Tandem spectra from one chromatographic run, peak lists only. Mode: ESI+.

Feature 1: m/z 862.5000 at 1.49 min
430.235 (999), 428.233 (590), 293.164 (111), 293.149 (82), 431.250 (75), 457.233 (61), 807.547 (61), 101.122 (58), 431.220 (52), 521.245 (52), 752.063 (47), 817.866 (45), 347.129 (44), 714.897 (44), 257.179 (40), 235.203 (38), 323.162 (38), 457.251 (34)

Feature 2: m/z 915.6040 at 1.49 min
509.351 (999), 507.353 (699), 508.350 (369), 505.368 (307), 509.366 (287), 508.369 (269), 235.206 (221), 235.195 (202), 510.361 (200), 237.197 (184), 372.266 (128), 506.364 (116), 511.351 (89), 236.196 (85), 505.347 (62), 371.300 (58), 436.801 (58), 237.185 (58)

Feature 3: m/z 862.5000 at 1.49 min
430.233 (999), 428.231 (488), 428.246 (165), 429.241 (133), 565.157 (113), 422.163 (90), 430.210 (87), 293.157 (87), 455.270 (81), 845.946 (78), 432.225 (70), 456.256 (64), 257.181 (56), 455.239 (56), 681.091 (55), 808.177 (50), 726.034 (47), 236.200 (46)

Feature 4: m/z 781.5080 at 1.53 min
237.194 (999), 235.201 (502), 235.190 (228), 199.216 (213), 372.272 (187), 509.353 (180), 236.202 (165), 238.194 (157), 372.284 (157), 374.273 (131), 682.479 (89), 378.123 (83), 507.352 (83), 373.265 (81), 372.257 (73), 658.005 (73), 510.350 (66), 373.276 (65)

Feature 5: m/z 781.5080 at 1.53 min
237.191 (999), 235.194 (923), 509.351 (426), 238.190 (172), 199.215 (169), 374.270 (132), 100.115 (121), 236.186 (121), 239.201 (120), 236.204 (114), 372.281 (103), 370.270 (99), 371.278 (70), 253.084 (62), 100.121 (52), 484.182 (51), 216.045 (48), 336.292 (48)

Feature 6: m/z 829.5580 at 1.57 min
235.197 (999), 262.214 (206), 237.188 (105), 739.013 (103), 370.268 (94), 100.118 (80), 199.220 (80), 308.102 (76), 593.111 (74), 289.085 (72), 507.025 (66), 528.816 (58), 507.187 (54), 524.807 (51), 370.279 (50), 396.102 (49), 468.031 (49), 536.369 (47)

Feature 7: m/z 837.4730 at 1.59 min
430.232 (999), 428.244 (186), 431.242 (180), 432.236 (160), 428.221 (88), 429.243 (84), 257.179 (55), 405.149 (53), 297.141 (48), 469.884 (45), 295.154 (44), 405.167 (44), 430.263 (43), 683.084 (40), 474.960 (38), 379.136 (37), 540.114 (37), 567.346 (37)

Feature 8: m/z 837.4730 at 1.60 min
430.236 (999), 431.242 (583), 428.236 (381), 432.226 (358), 430.250 (262), 431.228 (208), 695.900 (123), 295.147 (121), 293.153 (118), 158.072 (111), 243.050 (103), 405.150 (98), 369.176 (93), 566.325 (93), 100.111 (90), 720.702 (90), 705.432 (77), 405.037 (75)

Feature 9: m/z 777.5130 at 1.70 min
235.194 (999), 370.280 (180), 237.190 (149), 236.195 (76), 507.382 (69), 505.359 (65), 372.274 (64), 507.347 (55), 238.198 (40), 506.359 (31), 236.210 (29), 199.230 (28), 199.217 (23), 100.113 (22), 237.204 (22), 371.278 (20), 200.219 (16), 238.190 (14)

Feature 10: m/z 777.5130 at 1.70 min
235.195 (999), 237.194 (266), 370.276 (132), 199.216 (96), 507.355 (83), 371.279 (78), 236.199 (71), 505.348 (51), 182.792 (41), 100.113 (40), 506.356 (34), 372.271 (29), 505.374 (26), 238.206 (24), 101.121 (22), 693.885 (16), 741.985 (16), 507.389 (15)

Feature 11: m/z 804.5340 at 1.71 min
235.194 (999), 372.277 (348), 237.197 (320), 236.203 (145), 397.290 (121), 199.221 (114), 672.955 (108), 370.274 (86), 507.386 (73), 507.354 (54), 707.043 (52), 237.182 (50), 509.356 (47), 662.074 (47), 712.551 (45), 236.212 (43), 235.165 (43), 537.026 (43)

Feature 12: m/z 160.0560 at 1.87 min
130.067 (999), 106.064 (580), 116.056 (413), 115.055 (394), 116.048 (263), 131.064 (234), 117.058 (230), 107.055 (161), 142.066 (148), 131.071 (141), 107.046 (139), 132.080 (132), 143.071 (127), 134.061 (126), 105.081 (120), 133.074 (117), 118.071 (104), 133.083 (104)

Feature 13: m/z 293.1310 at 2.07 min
147.046 (999), 163.087 (285), 119.051 (282), 190.987 (138), 81.074 (120), 208.027 (120), 91.055 (116), 161.077 (101), 164.111 (101), 112.077 (98), 91.062 (95), 197.056 (92), 235.104 (92), 121.101 (89), 160.065 (89), 147.122 (83), 189.907 (77), 88.111 (74)

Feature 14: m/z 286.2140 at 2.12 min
114.131 (999), 114.124 (827), 83.087 (214), 216.092 (199), 72.083 (189), 111.085 (163), 100.077 (109), 242.118 (95), 183.082 (92), 135.085 (90), 209.089 (87), 115.142 (85), 176.062 (80), 230.077 (80), 224.134 (73), 153.109 (70), 270.168 (66), 276.171 (66)

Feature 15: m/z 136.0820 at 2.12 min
91.055 (999), 65.041 (178), 92.056 (156), 91.043 (128), 121.091 (110), 119.034 (107), 92.066 (79), 106.066 (71), 120.085 (68), 120.036 (59), 55.934 (57), 92.026 (57)

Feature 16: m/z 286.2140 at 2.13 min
114.126 (999), 114.132 (935), 124.054 (133), 162.092 (111), 136.073 (102), 269.211 (94), 135.089 (87), 125.103 (85), 91.055 (83), 233.136 (83), 135.078 (81), 128.072 (78), 270.169 (78), 125.095 (76), 252.159 (76), 83.083 (72), 98.988 (70), 153.050 (68)

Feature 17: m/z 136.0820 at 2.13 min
91.053 (999), 92.063 (187), 66.045 (167), 93.060 (131), 65.039 (128), 119.030 (117), 80.061 (100), 106.065 (89), 136.084 (75), 79.982 (73), 66.031 (56), 78.030 (50), 121.082 (50)

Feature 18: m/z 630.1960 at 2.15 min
549.024 (999), 523.092 (892), 405.095 (571), 427.136 (571), 608.309 (464), 395.962 (446), 454.006 (446), 430.146 (428), 553.057 (428), 586.224 (410), 429.130 (375), 431.650 (375), 145.043 (357), 153.054 (357), 447.169 (357), 494.019 (357), 447.151 (339), 319.137 (321)

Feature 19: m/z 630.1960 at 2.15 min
447.159 (999), 244.073 (516), 305.170 (371), 517.592 (348), 282.141 (292), 258.045 (281), 407.247 (281), 158.109 (269), 538.588 (258), 568.101 (247), 574.091 (247), 613.240 (236), 466.071 (213), 544.113 (213), 589.264 (213), 287.094 (202), 325.076 (202), 429.143 (202)

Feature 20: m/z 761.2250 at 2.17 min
761.236 (999), 604.022 (126), 354.136 (70), 546.199 (65), 624.806 (63), 614.639 (56), 520.200 (54), 385.076 (49), 602.071 (42), 625.058 (42), 744.045 (42), 759.051 (42)

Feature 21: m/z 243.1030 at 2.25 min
142.051 (999), 184.102 (877), 184.092 (786), 201.124 (514), 156.105 (427), 144.062 (377), 114.096 (361), 98.059 (313), 138.095 (245), 85.030 (232), 127.042 (230), 114.086 (213), 166.085 (201), 136.088 (189), 191.108 (160), 186.099 (142), 83.077 (139), 69.033 (136)

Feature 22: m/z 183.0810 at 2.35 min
81.045 (999), 97.975 (473), 137.107 (190), 106.041 (178), 137.039 (149), 92.065 (127), 100.934 (113), 96.067 (110), 79.054 (108), 82.049 (96), 122.055 (96), 138.099 (94), 97.963 (89), 165.112 (74), 138.116 (72), 78.045 (70), 95.063 (70), 56.942 (67)

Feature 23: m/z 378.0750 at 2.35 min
279.094 (999), 246.067 (652), 229.110 (315), 204.009 (245), 284.114 (235), 263.962 (220), 259.069 (210), 100.110 (200), 378.076 (200), 259.118 (190), 246.092 (185), 193.097 (175), 174.103 (155), 228.062 (155), 233.160 (150), 114.106 (145), 122.011 (140), 235.083 (140)

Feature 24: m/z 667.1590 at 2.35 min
562.132 (999), 623.151 (965), 265.100 (899), 343.267 (899), 615.207 (799), 429.108 (766), 611.209 (766), 418.075 (732), 606.237 (732), 287.082 (699), 86.097 (666), 487.034 (666), 649.122 (666), 649.188 (666), 363.087 (632), 393.098 (632), 141.054 (599), 405.091 (599)

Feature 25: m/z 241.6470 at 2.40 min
146.063 (999), 103.055 (547), 128.049 (547), 131.048 (535), 84.082 (478), 184.095 (317), 120.079 (308), 103.050 (243), 112.110 (237), 120.087 (224), 114.061 (213), 103.060 (198), 132.056 (175), 72.082 (158), 127.093 (158), 98.057 (146), 144.083 (145), 129.141 (136)

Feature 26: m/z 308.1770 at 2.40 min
100.113 (999), 128.070 (216), 100.080 (200), 83.082 (138), 146.067 (129), 163.040 (129), 83.087 (126), 249.144 (124), 235.100 (103), 185.066 (96), 101.114 (94), 146.076 (90), 160.061 (85), 193.098 (85), 100.073 (83), 225.062 (80), 133.070 (73), 118.067 (71)

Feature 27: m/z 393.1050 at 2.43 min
335.124 (999), 244.152 (649), 151.049 (549), 244.167 (430), 231.082 (419), 249.136 (410), 149.071 (369), 173.105 (350), 101.040 (340), 229.075 (340), 190.090 (330), 166.056 (300), 231.127 (300), 291.076 (300), 299.146 (300), 145.055 (290), 239.148 (280), 358.168 (280)

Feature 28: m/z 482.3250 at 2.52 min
423.277 (999), 148.115 (504), 424.279 (192), 129.139 (91), 309.207 (79), 406.260 (74), 250.127 (53), 131.053 (53), 176.147 (52), 303.215 (45), 278.113 (43), 309.195 (43), 207.121 (41), 369.110 (41), 295.172 (37), 406.244 (37), 170.045 (36), 350.193 (35)

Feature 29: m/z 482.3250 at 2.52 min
423.275 (999), 424.279 (434), 309.201 (255), 148.116 (201), 423.295 (170), 148.109 (143), 406.259 (108), 333.118 (103), 425.306 (103), 383.172 (96), 174.104 (94), 250.132 (93), 352.205 (92), 310.200 (88), 278.124 (71), 366.222 (65), 255.990 (64), 405.181 (55)

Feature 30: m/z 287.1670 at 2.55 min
270.169 (999), 135.081 (670), 153.090 (634), 72.081 (356), 252.162 (346), 153.096 (335), 163.076 (326), 117.073 (234), 125.101 (230), 224.177 (198), 114.059 (198), 224.167 (196), 269.191 (171), 234.150 (170), 234.159 (141), 111.081 (138), 109.098 (123), 129.064 (121)

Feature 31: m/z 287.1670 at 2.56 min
270.177 (999), 153.090 (680), 135.081 (440), 224.167 (293), 93.069 (241), 114.056 (221), 251.176 (195), 107.084 (194), 163.074 (182), 271.179 (151), 234.148 (139), 252.162 (114), 115.056 (95), 150.087 (93), 154.099 (90), 163.060 (90), 111.084 (85), 269.187 (84)

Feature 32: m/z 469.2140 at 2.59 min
307.181 (999), 177.058 (955), 290.153 (864), 434.110 (625), 145.027 (570), 393.159 (542), 339.127 (496), 300.070 (413), 114.102 (404), 114.109 (395), 186.103 (386), 258.052 (386), 308.186 (386), 266.157 (368), 453.227 (349), 222.140 (303), 332.166 (266), 271.974 (257)

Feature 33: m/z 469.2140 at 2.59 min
307.176 (999), 469.209 (968), 290.153 (654), 255.049 (536), 229.812 (527), 363.961 (518), 427.237 (463), 177.047 (427), 294.126 (418), 408.168 (390), 451.234 (381), 260.066 (336), 290.897 (336), 148.122 (318), 332.161 (318), 166.104 (309), 268.172 (309), 372.076 (300)

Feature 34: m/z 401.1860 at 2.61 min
135.080 (999), 309.150 (245), 251.158 (199), 114.112 (178), 152.099 (175), 252.073 (166), 278.870 (164), 231.101 (137), 205.104 (131), 320.916 (126), 274.963 (123), 330.185 (123), 274.146 (120), 107.089 (117), 163.075 (114), 294.136 (105), 384.152 (96), 370.130 (93)

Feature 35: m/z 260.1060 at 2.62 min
172.040 (999), 144.052 (428), 144.044 (219), 183.052 (184), 173.039 (140), 206.096 (131), 86.099 (113), 144.068 (104), 201.088 (104), 216.055 (100), 228.063 (100), 136.930 (95), 95.049 (93), 119.067 (93), 187.052 (93), 109.058 (84), 201.142 (82), 122.068 (75)

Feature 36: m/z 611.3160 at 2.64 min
481.212 (999), 611.323 (311), 569.307 (140), 569.287 (108), 592.310 (91), 528.033 (76), 289.086 (74), 131.133 (69), 215.102 (64), 499.754 (64), 552.325 (64), 350.138 (61), 355.076 (61), 537.224 (61), 146.065 (59), 163.048 (59), 506.124 (59), 567.144 (59)

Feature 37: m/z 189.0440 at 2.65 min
144.043 (999), 116.051 (400), 128.050 (324), 172.041 (199), 147.068 (137), 101.043 (127), 91.058 (107), 143.072 (97), 147.078 (82), 127.046 (78), 130.029 (74), 172.082 (66), 132.045 (56), 175.086 (54), 155.067 (52), 115.052 (50), 160.117 (50), 117.035 (48)

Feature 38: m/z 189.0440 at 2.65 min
144.044 (999), 116.050 (465), 144.050 (421), 128.048 (225), 172.040 (157), 116.059 (108), 118.068 (78), 85.029 (65), 147.059 (65), 89.040 (61), 130.060 (61), 117.056 (58), 139.045 (43), 130.026 (38), 73.070 (37), 129.055 (37), 136.105 (37), 146.099 (37)

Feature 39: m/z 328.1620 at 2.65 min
247.140 (999), 114.088 (725), 216.149 (725), 100.112 (676), 321.062 (676), 274.121 (644), 293.022 (644), 174.020 (612), 248.175 (612), 229.909 (596), 211.038 (580), 235.098 (580), 103.038 (564), 170.040 (532), 133.088 (516), 212.035 (500), 196.058 (483), 238.027 (483)

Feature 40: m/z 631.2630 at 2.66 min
504.171 (999), 586.220 (758), 426.247 (603), 293.128 (586), 307.175 (568), 540.645 (551), 596.146 (551), 428.187 (465), 532.140 (431), 373.187 (413), 470.156 (413), 306.134 (379), 500.960 (379), 181.100 (362), 205.092 (362), 261.095 (362), 368.986 (362), 425.034 (362)

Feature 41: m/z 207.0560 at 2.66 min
84.959 (999), 84.967 (331), 146.100 (153), 189.111 (128), 148.107 (114), 148.116 (112), 135.112 (102), 122.058 (99), 119.066 (91), 103.058 (89), 165.103 (82), 166.057 (80), 125.054 (78), 132.085 (76), 137.073 (73), 149.020 (71), 133.068 (67), 119.011 (59)

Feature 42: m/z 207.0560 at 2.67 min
84.961 (999), 84.954 (380), 84.969 (333), 120.087 (214), 148.113 (181), 91.063 (172), 91.052 (163), 106.068 (161), 125.042 (158), 103.056 (134), 135.082 (120), 120.958 (117), 134.101 (108), 132.066 (105), 166.049 (99), 98.982 (96), 107.040 (96), 146.094 (96)

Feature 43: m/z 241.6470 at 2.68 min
103.056 (999), 146.059 (658), 128.054 (491), 120.081 (390), 152.062 (386), 112.109 (354), 147.064 (270), 131.050 (250), 105.077 (232), 91.053 (206), 124.044 (200), 114.093 (176), 129.054 (176), 111.036 (173), 128.045 (170), 111.045 (169), 84.046 (165), 131.058 (165)

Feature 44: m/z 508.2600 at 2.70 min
310.177 (999), 213.121 (397), 171.108 (209), 407.231 (191), 250.142 (173), 70.068 (155), 297.169 (126), 225.986 (123), 296.158 (120), 273.040 (118), 214.126 (112), 370.944 (106), 425.130 (106), 403.200 (100), 347.078 (94), 394.151 (88), 491.111 (85), 288.014 (76)

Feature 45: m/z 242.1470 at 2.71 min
146.062 (999), 103.056 (747), 147.065 (566), 128.052 (437), 139.074 (293), 105.069 (213), 109.092 (213), 156.077 (210), 83.084 (199), 139.081 (184), 120.081 (157), 131.050 (154), 112.112 (150), 121.084 (143), 112.078 (136), 84.048 (133), 72.084 (129), 110.075 (129)

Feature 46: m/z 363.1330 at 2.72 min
130.090 (999), 205.062 (939), 304.083 (939), 241.071 (879), 282.194 (839), 332.156 (740), 116.093 (700), 131.138 (679), 272.102 (679), 248.143 (660), 276.167 (660), 276.118 (639), 251.103 (620), 217.088 (599), 345.119 (599), 202.110 (580), 253.927 (580), 123.087 (559)

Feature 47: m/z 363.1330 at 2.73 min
221.099 (999), 305.163 (646), 260.111 (552), 217.013 (517), 259.083 (505), 237.125 (470), 232.098 (458), 242.048 (435), 136.085 (423), 346.168 (423), 221.163 (388), 195.088 (364), 95.009 (341), 192.093 (341), 234.128 (341), 160.074 (329), 204.064 (329), 215.033 (329)

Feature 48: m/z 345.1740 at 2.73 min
328.195 (999), 131.117 (664), 118.091 (513), 114.091 (458), 299.076 (368), 168.044 (356), 111.097 (254), 136.073 (248), 160.080 (248), 279.155 (241), 151.071 (235), 250.142 (235), 300.199 (235), 328.181 (232), 105.074 (229), 246.034 (223), 263.185 (223), 174.031 (217)

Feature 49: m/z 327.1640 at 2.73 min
157.069 (999), 300.161 (833), 93.036 (636), 309.137 (620), 163.080 (605), 299.080 (605), 114.092 (590), 301.281 (590), 86.101 (575), 192.067 (545), 122.064 (500), 257.121 (500), 265.139 (484), 103.060 (469), 227.172 (469), 175.044 (454), 232.132 (454), 285.153 (439)

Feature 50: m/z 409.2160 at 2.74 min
263.055 (999), 224.131 (886), 290.111 (783), 392.194 (742), 391.205 (715), 245.041 (690), 131.082 (577), 214.124 (577), 312.126 (577), 392.154 (556), 350.232 (546), 263.070 (536), 196.108 (525), 197.127 (505), 223.067 (505), 350.200 (505), 391.242 (505), 70.067 (484)

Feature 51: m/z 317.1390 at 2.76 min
86.059 (999), 150.093 (487), 111.044 (339), 95.056 (289), 150.102 (281), 186.111 (206), 110.063 (201), 152.106 (177), 228.116 (172), 114.093 (171), 86.099 (156), 178.089 (142), 133.083 (117), 261.081 (117), 211.151 (112), 117.034 (99), 157.095 (96), 83.053 (94)

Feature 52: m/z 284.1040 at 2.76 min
103.036 (999), 103.046 (634), 87.045 (313), 121.067 (175), 112.115 (138), 186.042 (133), 266.147 (123), 136.042 (107), 150.015 (107), 104.040 (99), 124.075 (94), 138.106 (89), 254.023 (89), 173.102 (86), 268.135 (86), 148.077 (81), 241.139 (81), 105.068 (78)

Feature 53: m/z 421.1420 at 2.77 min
341.114 (999), 181.099 (932), 171.071 (899), 289.092 (882), 393.248 (782), 405.240 (699), 217.142 (683), 189.107 (500), 300.183 (450), 340.956 (450), 196.062 (433), 273.100 (433), 378.132 (433), 104.020 (416), 257.069 (416), 259.107 (416), 403.186 (416), 116.076 (400)

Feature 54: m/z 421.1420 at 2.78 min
393.261 (999), 363.158 (713), 181.102 (611), 413.255 (591), 317.065 (540), 361.102 (519), 374.990 (448), 185.076 (367), 202.112 (336), 246.088 (326), 147.119 (316), 200.957 (295), 215.048 (285), 305.114 (285), 305.166 (285), 317.139 (285), 390.142 (285), 375.203 (275)

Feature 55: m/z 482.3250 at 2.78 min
423.278 (999), 424.276 (421), 148.110 (384), 309.196 (307), 148.119 (185), 406.249 (183), 129.140 (143), 112.115 (132), 249.103 (121), 465.341 (121), 465.203 (121), 310.216 (119), 234.109 (96), 310.195 (96), 349.185 (94), 190.140 (92), 393.212 (87), 438.223 (81)

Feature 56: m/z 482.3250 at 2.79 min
423.279 (999), 309.198 (299), 148.110 (262), 424.289 (252), 250.124 (133), 310.200 (124), 359.042 (97), 424.270 (97), 157.110 (83), 270.162 (79), 482.329 (79), 72.081 (78), 148.120 (77), 273.132 (65), 149.117 (61), 379.220 (58), 217.098 (57), 325.125 (54)

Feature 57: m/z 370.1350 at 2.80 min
114.091 (999), 271.093 (608), 127.042 (399), 85.033 (249), 109.025 (174), 103.040 (152), 241.069 (122), 136.085 (117), 143.091 (117), 145.050 (112), 221.059 (95), 237.992 (95), 163.058 (90), 190.021 (85), 169.004 (82), 283.089 (82), 306.132 (82), 175.958 (80)

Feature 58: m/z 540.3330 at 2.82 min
482.281 (999), 481.279 (894), 171.148 (309), 481.298 (285), 365.195 (199), 366.197 (197), 100.074 (181), 365.173 (164), 495.167 (161), 532.199 (161), 302.149 (158), 164.109 (152), 200.177 (143), 379.106 (137), 395.193 (137), 353.187 (134), 164.117 (122), 294.107 (119)

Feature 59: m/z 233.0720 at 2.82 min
99.006 (999), 99.012 (912), 152.071 (349), 134.062 (266), 158.071 (101), 83.089 (99), 105.077 (95), 120.055 (94), 81.004 (92), 133.093 (83), 131.058 (79), 120.080 (69), 157.053 (69), 146.052 (64), 193.101 (62), 53.004 (58), 189.101 (58), 205.029 (58)

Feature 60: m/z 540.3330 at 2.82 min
481.286 (999), 453.294 (211), 482.271 (205), 171.152 (156), 375.152 (146), 187.147 (130), 482.286 (125), 505.324 (117), 365.181 (115), 342.002 (104), 512.238 (86), 522.238 (86), 214.129 (83), 199.173 (81), 353.194 (81), 487.026 (81), 198.158 (76), 235.141 (73)

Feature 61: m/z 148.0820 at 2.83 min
120.081 (999), 121.091 (414), 132.084 (323), 120.044 (239), 106.067 (158), 77.046 (150), 107.074 (149), 133.090 (130), 106.074 (110), 109.094 (100), 131.070 (100), 106.038 (93), 116.069 (90), 132.091 (87), 130.070 (84), 78.042 (80), 102.037 (80), 109.082 (80)

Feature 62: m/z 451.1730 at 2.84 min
257.105 (999), 363.169 (684), 390.155 (605), 193.060 (565), 349.194 (552), 364.081 (526), 235.980 (473), 435.245 (473), 241.074 (447), 300.086 (434), 433.159 (381), 187.045 (368), 140.071 (342), 364.070 (342), 205.994 (315), 210.127 (315), 320.082 (315), 163.077 (302)

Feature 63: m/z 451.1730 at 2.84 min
451.178 (999), 294.091 (535), 214.144 (480), 362.123 (480), 84.047 (469), 209.091 (426), 193.062 (415), 350.176 (404), 277.120 (393), 271.102 (371), 345.107 (360), 435.858 (360), 308.148 (338), 405.225 (338), 363.165 (328), 433.298 (328), 258.101 (317), 320.072 (317)

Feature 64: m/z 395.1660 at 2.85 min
265.073 (999), 197.997 (579), 219.068 (464), 266.074 (253), 180.107 (218), 203.080 (202), 378.236 (202), 378.165 (199), 221.064 (175), 114.101 (172), 119.051 (162), 240.930 (162), 89.106 (149), 327.846 (146), 332.152 (146), 131.137 (143), 152.057 (142), 170.002 (142)

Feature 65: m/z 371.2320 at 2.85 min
114.094 (999), 227.181 (298), 241.208 (267), 206.112 (169), 115.059 (164), 206.147 (146), 210.153 (146), 227.169 (144), 163.071 (129), 114.081 (128), 201.098 (126), 101.079 (124), 259.180 (124), 131.121 (114), 279.005 (114), 114.125 (111), 308.145 (98), 267.004 (91)

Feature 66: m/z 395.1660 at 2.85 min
265.072 (999), 219.066 (580), 293.028 (501), 265.061 (302), 266.073 (295), 305.157 (285), 197.990 (259), 198.001 (187), 191.091 (179), 306.168 (151), 176.045 (148), 216.126 (140), 114.112 (139), 175.050 (132), 228.978 (117), 291.133 (114), 355.928 (114), 341.149 (111)

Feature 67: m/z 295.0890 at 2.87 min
150.078 (999), 120.081 (267), 232.099 (124), 232.147 (104), 260.130 (100), 153.068 (95), 249.143 (87), 186.097 (85), 153.096 (78), 184.058 (77), 205.141 (75), 277.172 (74), 222.121 (70), 161.121 (63), 166.088 (61), 213.088 (60), 125.061 (58), 187.085 (58)

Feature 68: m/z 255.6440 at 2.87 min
155.083 (999), 120.081 (351), 146.059 (307), 137.070 (278), 95.060 (235), 128.051 (157), 72.085 (155), 173.090 (140), 220.110 (131), 138.064 (131), 103.053 (130), 110.060 (107), 121.084 (102), 119.093 (95), 77.045 (87), 214.087 (85), 138.055 (80), 94.065 (78)

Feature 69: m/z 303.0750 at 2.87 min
147.055 (999), 258.147 (395), 227.106 (375), 199.062 (156), 258.161 (156), 214.130 (140), 187.045 (127), 200.089 (123), 153.074 (117), 201.068 (112), 257.152 (111), 161.062 (99), 218.092 (99), 102.056 (96), 125.063 (91), 175.073 (86), 286.140 (81), 211.119 (70)

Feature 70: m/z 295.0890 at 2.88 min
150.078 (999), 120.081 (265), 277.161 (115), 231.123 (101), 153.079 (86), 107.052 (72), 221.136 (66), 131.046 (63), 133.046 (63), 201.050 (63), 219.014 (62), 250.127 (62), 151.085 (61), 79.055 (58), 217.041 (57), 151.078 (54), 219.030 (54), 128.056 (52)

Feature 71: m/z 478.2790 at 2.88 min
309.198 (999), 419.252 (481), 417.172 (338), 125.102 (260), 391.261 (215), 141.101 (192), 131.057 (188), 377.142 (164), 381.218 (164), 250.126 (159), 478.284 (159), 125.110 (156), 337.185 (156), 382.218 (141), 256.116 (128), 152.049 (120), 310.200 (118), 349.200 (113)

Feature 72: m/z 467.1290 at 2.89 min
185.051 (999), 293.109 (920), 305.096 (893), 193.974 (786), 102.061 (679), 86.100 (653), 148.112 (586), 467.133 (546), 277.130 (493), 422.204 (493), 450.143 (493), 190.069 (480), 353.194 (453), 223.091 (445), 120.080 (440), 173.091 (386), 273.224 (386), 136.084 (373)

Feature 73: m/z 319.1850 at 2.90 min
284.187 (999), 153.093 (777), 135.081 (758), 163.074 (404), 135.091 (393), 224.163 (316), 234.150 (296), 252.161 (279), 107.088 (267), 155.090 (231), 234.160 (223), 180.109 (223), 251.171 (214), 301.221 (201), 154.129 (193), 167.109 (174), 168.115 (172), 72.084 (162)

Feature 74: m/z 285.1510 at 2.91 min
249.160 (999), 123.083 (255), 168.102 (171), 160.081 (147), 165.149 (145), 105.073 (136), 169.077 (136), 138.995 (128), 120.081 (124), 221.125 (122), 221.174 (122), 271.158 (117), 222.164 (114), 107.060 (103), 164.049 (103), 166.087 (103), 267.163 (103), 153.062 (98)

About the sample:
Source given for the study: cover crops
Preparation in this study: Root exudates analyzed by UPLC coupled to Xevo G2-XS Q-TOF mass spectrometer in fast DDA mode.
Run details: material: root exudate
Title: CoverCrop RootExudates LCMS/MS DDA
Repository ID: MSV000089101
